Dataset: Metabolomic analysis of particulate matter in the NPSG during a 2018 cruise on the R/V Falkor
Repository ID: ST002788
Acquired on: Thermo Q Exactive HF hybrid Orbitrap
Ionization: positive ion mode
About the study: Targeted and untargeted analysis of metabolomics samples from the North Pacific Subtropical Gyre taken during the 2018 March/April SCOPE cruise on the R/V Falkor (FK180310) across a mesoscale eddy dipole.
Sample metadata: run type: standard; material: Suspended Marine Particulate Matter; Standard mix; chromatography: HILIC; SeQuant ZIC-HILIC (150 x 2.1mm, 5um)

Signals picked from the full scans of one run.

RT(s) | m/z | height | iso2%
548 | 273.133 | 7.0e4 | -
548 | 205.144 | 6.4e4 | -
548 | 153.074 | 6.4e4 | -
548 | 290.269 | 6.3e4 | -
548 | 256.264 | 5.3e4 | -
548 | 117.102 | 4.5e4 | -
549 | 95.049 | 8.7e4 | -
549 | 147.113 | 6.4e4 | -
549 | 242.223 | 6.1e4 | -
549 | 172.133 | 5.9e4 | -
549 | 360.201 | 5.5e4 | -
549 | 498.950 | 5.3e4 | -
549 | 202.108 | 5.1e4 | -
549 | 236.113 | 4.8e4 | -
549 | 156.991 | 4.8e4 | -
550 | 242.020 | 9.3e4 | -
550 | 112.087 | 7.7e4 | -
550 | 341.196 | 5.6e4 | -
550 | 85.065 | 5.5e4 | -
550 | 207.073 | 5.4e4 | -
550 | 140.997 | 5.0e4 | -
550 | 207.102 | 4.9e4 | -
550 | 213.160 | 4.8e4 | -
550 | 284.988 | 4.6e4 | -
550 | 207.061 | 4.4e4 | -
551 | 226.180 | 7.5e4 | -
551 | 332.207 | 6.9e4 | -
551 | 414.981 | 6.9e4 | -
551 | 408.223 | 6.3e4 | -
551 | 224.128 | 6.1e4 | -
551 | 91.543 | 6.0e4 | -
551 | 261.133 | 5.9e4 | -
551 | 152.107 | 5.6e4 | -
551 | 143.011 | 5.6e4 | -
551 | 112.084 | 5.5e4 | -
551 | 279.001 | 5.4e4 | -
551 | 302.196 | 5.4e4 | -
551 | 225.149 | 5.1e4 | -
551 | 105.066 | 4.7e4 | -
551 | 88.040 | 4.6e4 | -
551 | 420.259 | 4.3e4 | -
552 | 244.154 | 8.5e4 | -
552 | 143.070 | 7.8e4 | -
552 | 279.159 | 6.4e4 | -
552 | 245.139 | 6.4e4 | -
552 | 302.160 | 6.3e4 | -
552 | 246.134 | 6.0e4 | -
552 | 127.112 | 5.7e4 | -
552 | 143.107 | 5.0e4 | -
552 | 278.212 | 4.8e4 | -
552 | 374.217 | 4.5e4 | -
552 | 808.134 | 1.0e5 | -
552 | 241.107 | 8.4e4 | -
552 | 311.185 | 5.8e4 | -
552 | 199.133 | 5.5e4 | -
552 | 199.181 | 5.3e4 | -
552 | 216.123 | 5.3e4 | -
552 | 338.217 | 5.1e4 | -
552 | 149.133 | 5.1e4 | -
552 | 406.243 | 4.2e4 | -
553 | 405.571 | 6.9e4 | -
553 | 85.077 | 6.1e4 | -
553 | 467.069 | 5.8e4 | -
553 | 147.117 | 5.2e4 | -
553 | 394.244 | 4.8e4 | -
553 | 222.149 | 4.8e4 | -
553 | 348.070 | 4.1e4 | -
554 | 95.050 | 1.1e5 | -
554 | 108.081 | 4.4e4 | -
554 | 149.082 | 4.3e4 | -
555 | 103.039 | 1.1e5 | -
555 | 239.164 | 6.5e4 | -
555 | 243.084 | 6.0e4 | -
555 | 244.118 | 5.9e4 | -
555 | 287.149 | 4.8e4 | -
556 | 122.081 | 8.9e4 | -
557 | 203.091 | 8.2e4 | -
557 | 101.985 | 5.4e4 | -
557 | 100.040 | 5.0e4 | -
557 | 197.081 | 4.8e4 | -
557 | 196.097 | 4.2e4 | -
558 | 221.102 | 8.5e4 | -
558 | 98.995 | 4.7e4 | -
560 | 294.155 | 4.8e4 | -
561 | 103.051 | 7.4e4 | -
561 | 257.102 | 7.3e4 | -
561 | 129.066 | 5.4e4 | -
561 | 183.160 | 4.4e4 | -
562 | 135.081 | 1.0e5 | -
562 | 210.113 | 6.3e4 | -
562 | 187.144 | 6.2e4 | -
562 | 173.117 | 6.1e4 | -
562 | 83.050 | 5.8e4 | -
562 | 272.149 | 5.7e4 | -
562 | 116.989 | 5.4e4 | -
562 | 176.025 | 5.3e4 | -
562 | 261.035 | 5.3e4 | -
562 | 366.212 | 5.1e4 | -
562 | 172.133 | 4.9e4 | -
562 | 105.954 | 4.7e4 | -
562 | 244.191 | 4.6e4 | -
562 | 479.081 | 7.0e4 | -
562 | 350.181 | 6.1e4 | -
562 | 207.138 | 5.2e4 | -
562 | 202.108 | 5.1e4 | -
562 | 207.018 | 4.9e4 | -
562 | 218.102 | 4.4e4 | -
562 | 149.133 | 4.0e4 | -
562 | 284.988 | 3.9e4 | -
563 | 498.950 | 6.7e4 | -
564 | 93.041 | 7.0e4 | -
564 | 274.274 | 6.0e4 | -
565 | 252.068 | 6.3e4 | -
566 | 165.114 | 7.9e4 | -
566 | 382.243 | 5.1e4 | -
566 | 334.222 | 3.5e4 | -
567 | 290.269 | 5.1e4 | -
568 | 299.149 | 5.3e4 | -
568 | 183.138 | 5.0e4 | -
568 | 256.263 | 4.8e4 | -
568 | 436.254 | 4.5e4 | -
568 | 136.087 | 4.1e4 | -
568 | 97.040 | 3.9e4 | -
569 | 284.295 | 4.3e4 | -
569 | 137.056 | 4.2e4 | -
569 | 315.999 | 3.9e4 | -
570 | 122.547 | 5.8e4 | -
570 | 313.044 | 4.9e4 | -
570 | 222.149 | 3.8e4 | -
570 | 151.098 | 3.7e4 | -
570 | 251.164 | 3.7e4 | -
571 | 151.123 | 4.7e4 | -
571 | 132.066 | 3.6e4 | -
571 | 64.016 | 4.7e4 | -
571 | 398.968 | 4.6e4 | -
572 | 96.045 | 5.5e4 | -
572 | 127.112 | 4.0e4 | -
573 | 123.112 | 6.4e4 | -
573 | 179.997 | 5.4e4 | -
573 | 231.123 | 5.3e4 | -
573 | 261.133 | 4.6e4 | -
573 | 156.991 | 3.6e4 | -
574 | 185.154 | 5.2e4 | -
574 | 341.196 | 5.1e4 | -
574 | 245.139 | 5.0e4 | -
574 | 277.199 | 4.9e4 | -
574 | 244.118 | 4.4e4 | -
574 | 117.103 | 4.0e4 | -
574 | 115.095 | 3.8e4 | -
576 | 225.148 | 5.2e4 | -
576 | 105.066 | 3.7e4 | -
577 | 98.995 | 4.2e4 | -
577 | 113.096 | 4.0e4 | -
578 | 350.181 | 5.8e4 | -
578 | 157.028 | 4.7e4 | -
578 | 122.547 | 3.9e4 | -
579 | 98.069 | 5.3e4 | -
580 | 242.223 | 4.4e4 | -
580 | 103.051 | 3.4e4 | -
581 | 126.103 | 9.8e4 | -
581 | 140.082 | 7.4e4 | -
581 | 126.035 | 5.8e4 | -
581 | 210.113 | 5.8e4 | -
581 | 95.546 | 5.6e4 | -
581 | 128.082 | 4.9e4 | -
581 | 199.133 | 4.8e4 | -
581 | 149.082 | 4.7e4 | -
581 | 115.123 | 4.4e4 | -
581 | 202.108 | 4.4e4 | -
581 | 338.217 | 4.3e4 | -
581 | 96.081 | 4.8e4 | -
581 | 285.133 | 4.2e4 | -
581 | 368.228 | 4.2e4 | -
583 | 346.222 | 5.0e4 | -
583 | 99.092 | 4.9e4 | -
583 | 420.259 | 4.5e4 | -
583 | 73.065 | 4.2e4 | -
583 | 253.180 | 4.2e4 | -
583 | 231.123 | 4.0e4 | -
584 | 266.123 | 1.2e5 | -
584 | 349.073 | 6.7e4 | -
584 | 96.045 | 6.2e4 | -
584 | 73.029 | 5.9e4 | -
584 | 284.044 | 5.1e4 | -
584 | 136.043 | 4.9e4 | -
584 | 207.102 | 4.8e4 | -
584 | 168.113 | 4.6e4 | -
584 | 302.196 | 4.5e4 | -
584 | 108.081 | 4.4e4 | -
584 | 290.048 | 4.2e4 | -
585 | 170.093 | 1.1e5 | -
585 | 169.122 | 8.4e4 | -
585 | 242.126 | 6.7e4 | -
585 | 196.097 | 5.2e4 | -
585 | 165.127 | 4.9e4 | -
585 | 113.096 | 4.9e4 | -
585 | 316.175 | 4.8e4 | -
585 | 269.175 | 4.6e4 | -
585 | 491.109 | 4.6e4 | -
585 | 136.076 | 4.4e4 | -
585 | 216.123 | 3.7e4 | -
585 | 167.143 | 3.6e4 | -
586 | 360.201 | 3.8e4 | -
587 | 211.097 | 9.2e4 | -
587 | 227.274 | 4.0e4 | -
588 | 212.074 | 5.2e4 | -
588 | 280.176 | 4.7e4 | -
588 | 143.107 | 4.5e4 | -
588 | 150.027 | 4.5e4 | -
589 | 173.081 | 9.9e4 | -
589 | 234.185 | 6.3e4 | -
589 | 290.196 | 5.3e4 | -
589 | 172.133 | 5.0e4 | -
589 | 151.035 | 4.6e4 | -
589 | 153.127 | 4.1e4 | -
590 | 127.112 | 5.2e4 | -
590 | 274.274 | 5.0e4 | -
590 | 97.040 | 4.6e4 | -
591 | 191.092 | 1.1e5 | -
591 | 297.170 | 4.6e4 | -
591 | 156.991 | 4.0e4 | -
591 | 99.041 | 3.9e4 | -
592 | 139.988 | 5.7e4 | -
592 | 87.056 | 5.6e4 | -
592 | 139.087 | 5.5e4 | -
592 | 105.066 | 4.4e4 | -
592 | 233.981 | 4.1e4 | -
592 | 183.161 | 3.8e4 | -
593 | 201.076 | 7.4e4 | -
593 | 148.097 | 5.5e4 | -
593 | 236.113 | 5.3e4 | -
593 | 208.118 | 5.3e4 | -
593 | 147.113 | 5.0e4 | -
593 | 163.033 | 4.7e4 | -
593 | 138.066 | 4.5e4 | -
593 | 96.056 | 4.3e4 | -
593 | 228.232 | 3.7e4 | -
594 | 341.196 | 5.5e4 | -
594 | 176.026 | 4.2e4 | -
594 | 226.108 | 4.1e4 | -
594 | 157.122 | 4.1e4 | -
594 | 231.123 | 4.1e4 | -
594 | 153.074 | 3.5e4 | -
595 | 239.164 | 4.3e4 | -
595 | 396.037 | 3.8e4 | -
595 | 130.098 | 3.4e4 | -
596 | 207.018 | 4.1e4 | -
596 | 149.082 | 3.8e4 | -
597 | 164.107 | 6.1e4 | -
597 | 183.138 | 5.6e4 | -
597 | 177.069 | 5.1e4 | -
597 | 261.133 | 4.9e4 | -
597 | 290.269 | 4.9e4 | -
597 | 222.149 | 4.6e4 | -
598 | 206.103 | 5.2e4 | -
598 | 132.966 | 5.1e4 | -
598 | 136.087 | 5.0e4 | -
598 | 193.002 | 4.9e4 | -
598 | 218.103 | 4.9e4 | -
598 | 105.954 | 4.8e4 | -
598 | 244.118 | 4.6e4 | -
598 | 167.093 | 3.7e4 | -
598 | 195.974 | 3.3e4 | -
599 | 241.155 | 6.1e4 | -
599 | 256.264 | 4.7e4 | -
599 | 123.111 | 4.4e4 | -
599 | 128.082 | 3.9e4 | -
599 | 207.102 | 3.9e4 | -
599 | 213.160 | 3.8e4 | -
600 | 180.073 | 6.3e4 | -
601 | 222.060 | 7.0e4 | -
601 | 93.041 | 5.8e4 | -
601 | 168.102 | 5.7e4 | -
601 | 202.108 | 5.0e4 | -
601 | 502.915 | 4.8e4 | -
601 | 199.169 | 4.2e4 | -
601 | 135.102 | 3.4e4 | -
601 | 251.164 | 3.3e4 | -
602 | 154.123 | 3.7e4 | -
603 | 84.056 | 5.3e4 | -
603 | 366.212 | 4.1e4 | -
603 | 227.091 | 3.9e4 | -
603 | 224.128 | 3.9e4 | -
603 | 106.066 | 3.8e4 | -
604 | 103.087 | 7.9e4 | -
604 | 398.968 | 5.8e4 | -
604 | 151.035 | 4.7e4 | -
604 | 179.997 | 4.7e4 | -
604 | 99.041 | 3.9e4 | -
605 | 186.160 | 7.1e4 | -
605 | 152.107 | 5.7e4 | -
605 | 274.274 | 5.7e4 | -
605 | 213.076 | 4.7e4 | -
605 | 117.102 | 4.3e4 | -
606 | 95.050 | 9.1e4 | -
606 | 232.984 | 5.9e4 | -
606 | 199.133 | 5.0e4 | -
606 | 97.040 | 4.7e4 | -
606 | 122.689 | 4.3e4 | -
606 | 123.394 | 4.3e4 | -
606 | 218.003 | 3.8e4 | -
606 | 149.082 | 3.7e4 | -
606 | 294.155 | 3.7e4 | -
607 | 103.051 | 5.6e4 | -
607 | 239.164 | 4.8e4 | -
607 | 185.154 | 4.1e4 | -
607 | 290.269 | 3.9e4 | -
607 | 135.044 | 3.7e4 | -
607 | 499.952 | 3.3e4 | -
608 | 284.295 | 5.1e4 | -
608 | 179.143 | 4.6e4 | -
609 | 183.032 | 4.9e4 | -
609 | 259.118 | 4.7e4 | -
609 | 364.196 | 4.3e4 | -
609 | 139.050 | 4.1e4 | -
609 | 278.212 | 4.0e4 | -
609 | 132.066 | 4.0e4 | -
609 | 197.081 | 3.9e4 | -
609 | 151.123 | 3.8e4 | -
609 | 178.986 | 3.4e4 | -
609 | 454.960 | 4.6e4 | -
609 | 153.127 | 4.2e4 | -
609 | 287.149 | 3.8e4 | -
609 | 207.138 | 3.5e4 | -
609 | 130.098 | 3.2e4 | -
610 | 160.074 | 8.0e4 | -
610 | 117.066 | 4.2e4 | -
610 | 100.040 | 3.8e4 | -
611 | 165.064 | 7.7e4 | -
611 | 195.088 | 4.8e4 | -
611 | 256.264 | 4.2e4 | -
611 | 299.149 | 3.9e4 | -
611 | 226.108 | 3.7e4 | -
611 | 196.097 | 3.5e4 | -
611 | 221.117 | 3.3e4 | -
612 | 228.232 | 4.0e4 | -
612 | 253.180 | 3.7e4 | -
612 | 147.080 | 3.7e4 | -
612 | 228.131 | 3.5e4 | -
613 | 146.118 | 3.5e4 | -
614 | 85.029 | 4.3e4 | -
614 | 100.087 | 3.2e4 | -
615 | 288.035 | 6.9e4 | -
615 | 269.175 | 5.4e4 | -
615 | 225.149 | 4.3e4 | -
615 | 277.199 | 4.2e4 | -
615 | 195.974 | 3.8e4 | -
615 | 325.202 | 3.4e4 | -
616 | 91.543 | 4.8e4 | -
616 | 130.933 | 4.0e4 | -
616 | 212.074 | 4.0e4 | -
616 | 183.161 | 3.6e4 | -
616 | 142.123 | 3.5e4 | -
617 | 344.554 | 4.8e4 | -
617 | 408.223 | 4.4e4 | -
617 | 139.087 | 4.3e4 | -
617 | 251.128 | 3.9e4 | -
617 | 353.981 | 3.2e4 | -
618 | 333.570 | 5.7e4 | -
618 | 244.118 | 3.8e4 | -
618 | 106.038 | 3.7e4 | -
619 | 207.018 | 4.1e4 | -
619 | 382.244 | 3.9e4 | -
619 | 121.958 | 3.0e4 | -
619 | 688.101 | 1.0e5 | -
619 | 95.049 | 8.5e4 | -
619 | 207.029 | 5.1e4 | -
619 | 130.967 | 3.9e4 | -
619 | 228.232 | 3.3e4 | -
620 | 365.068 | 8.5e4 | -
620 | 420.259 | 4.3e4 | -
620 | 218.003 | 4.2e4 | -
620 | 126.078 | 3.4e4 | -
621 | 396.037 | 4.6e4 | -
621 | 114.103 | 4.6e4 | -
621 | 147.117 | 3.7e4 | -
621 | 148.097 | 3.4e4 | -
622 | 352.980 | 9.2e4 | -
622 | 163.112 | 5.4e4 | -
622 | 64.016 | 4.9e4 | -
622 | 329.964 | 4.7e4 | -
622 | 197.081 | 3.2e4 | -
623 | 108.081 | 4.1e4 | -
623 | 187.144 | 4.0e4 | -
625 | 231.123 | 4.0e4 | -
626 | 173.023 | 8.2e4 | -
626 | 134.999 | 4.0e4 | -
626 | 366.212 | 4.0e4 | -
627 | 97.040 | 4.3e4 | -
628 | 122.969 | 8.3e4 | -
628 | 123.112 | 6.7e4 | -
628 | 151.123 | 4.3e4 | -
628 | 500.949 | 3.1e4 | -
629 | 183.036 | 4.6e4 | -
629 | 128.118 | 4.4e4 | -
629 | 277.199 | 4.2e4 | -
629 | 364.197 | 4.1e4 | -
629 | 278.212 | 3.7e4 | -
629 | 266.160 | 3.6e4 | -
629 | 216.123 | 3.6e4 | -
